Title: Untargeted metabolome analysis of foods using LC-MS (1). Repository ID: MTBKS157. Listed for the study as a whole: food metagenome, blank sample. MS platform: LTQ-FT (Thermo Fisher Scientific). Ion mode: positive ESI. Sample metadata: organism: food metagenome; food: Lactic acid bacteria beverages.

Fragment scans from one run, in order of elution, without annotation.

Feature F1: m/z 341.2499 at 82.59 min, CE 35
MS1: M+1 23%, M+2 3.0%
# major (> 25 %)
324.2617
# moderate (5–25 %)
257.9406, 175.9361, 266.0267
# minor (≤ 5 %)
325.2169, 135.0874

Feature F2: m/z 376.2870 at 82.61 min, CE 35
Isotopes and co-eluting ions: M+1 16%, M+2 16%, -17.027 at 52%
# major (> 25 %)
341.3742, 359.2116
# moderate (5–25 %)
327.2440, 288.9176, 235.2010, 223.1828, 298.7355, 290.8488, 116.9335, 241.2610, 161.8710
# minor (≤ 5 %)
251.1252, 256.7931, 339.9933

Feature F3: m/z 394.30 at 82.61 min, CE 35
# major (> 25 %)
341.3594, 376.1082, 377.0438, 361.9533, 173.1120, 377.7446, 217.2193
# moderate (5–25 %)
327.8696, 295.9935, 343.0876, 153.0643, 243.2943, 282.2515

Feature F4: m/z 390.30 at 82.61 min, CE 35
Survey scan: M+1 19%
# major (> 25 %)
341.3040
# moderate (5–25 %)
359.0849

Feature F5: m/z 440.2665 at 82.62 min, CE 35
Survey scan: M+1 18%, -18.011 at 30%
# major (> 25 %)
422.2596, 426.7287, 386.7538, 423.3120, 253.2748, 404.4175, 263.1262, 201.0686
# moderate (5–25 %)
405.3767, 366.9115, 227.2436, 409.2637, 137.9529, 377.4329, 353.0168, 211.1656, 173.1147, 301.2701, 437.0824, 313.9822, 228.7959
# minor (≤ 5 %)
328.3562

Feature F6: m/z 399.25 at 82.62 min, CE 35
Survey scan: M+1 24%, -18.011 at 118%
# major (> 25 %)
381.3345, 297.2416
# moderate (5–25 %)
310.9919, 353.1472, 341.1184, 283.1825, 338.2422, 313.2309, 390.8114, 213.1081, 368.3200, 255.0388, 308.6753, 254.2343, 327.0809, 143.8711, 225.9492, 311.7093, 142.9318, 285.3029, 366.3617, 382.1284, 324.7649, 263.1887, 268.8434
# minor (≤ 5 %)
271.0301, 246.7454, 371.2617

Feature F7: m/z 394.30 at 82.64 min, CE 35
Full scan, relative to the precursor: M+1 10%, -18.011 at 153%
# major (> 25 %)
341.3506, 376.4494, 170.9446, 323.3236, 363.2212, 359.0036, 221.1850, 288.2790, 377.4204
# moderate (5–25 %)
271.1131, 260.2680, 198.8748, 348.4232, 345.1954, 327.2670, 335.9125, 197.1559

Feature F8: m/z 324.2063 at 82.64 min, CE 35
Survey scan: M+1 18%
# major (> 25 %)
268.2449

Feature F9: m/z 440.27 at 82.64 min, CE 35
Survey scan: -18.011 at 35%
# major (> 25 %)
422.0883, 404.7184, 423.3099
# moderate (5–25 %)
353.3930, 249.1470, 291.1567, 130.8999, 266.2811, 386.3742, 265.1849, 369.1912, 295.0711, 144.0766, 179.0910, 219.1662, 241.2760, 397.3524, 261.0037, 389.8274, 230.7832
# minor (≤ 5 %)
195.0857

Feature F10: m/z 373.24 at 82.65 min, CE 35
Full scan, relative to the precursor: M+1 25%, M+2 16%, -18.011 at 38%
# major (> 25 %)
355.2572, 279.2502
# moderate (5–25 %)
264.9944, 175.0694, 337.3310, 267.1341, 358.1818, 282.9735, 241.0316, 312.1945, 147.1780
# minor (≤ 5 %)
357.1126

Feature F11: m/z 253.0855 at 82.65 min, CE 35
# major (> 25 %)
235.1788, 150.9510, 217.1521
# moderate (5–25 %)
174.9709, 207.8201, 129.0935, 211.1944, 225.1279, 207.0681, 192.9688, 199.1198, 147.0045, 140.9289, 120.9046
# minor (≤ 5 %)
134.9285, 179.1217, 153.1709, 152.0605, 163.1269

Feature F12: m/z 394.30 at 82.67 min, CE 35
# major (> 25 %)
376.2024, 341.3970, 377.1386, 319.2997
# moderate (5–25 %)
323.3214, 327.2973, 359.8193, 255.2498, 239.2550, 366.1768, 132.8991, 134.9533, 207.2514, 245.1777, 173.9384, 223.1024, 345.2415, 332.1086
# minor (≤ 5 %)
191.0871, 181.2015, 278.0449, 329.8788, 347.2810, 150.8994
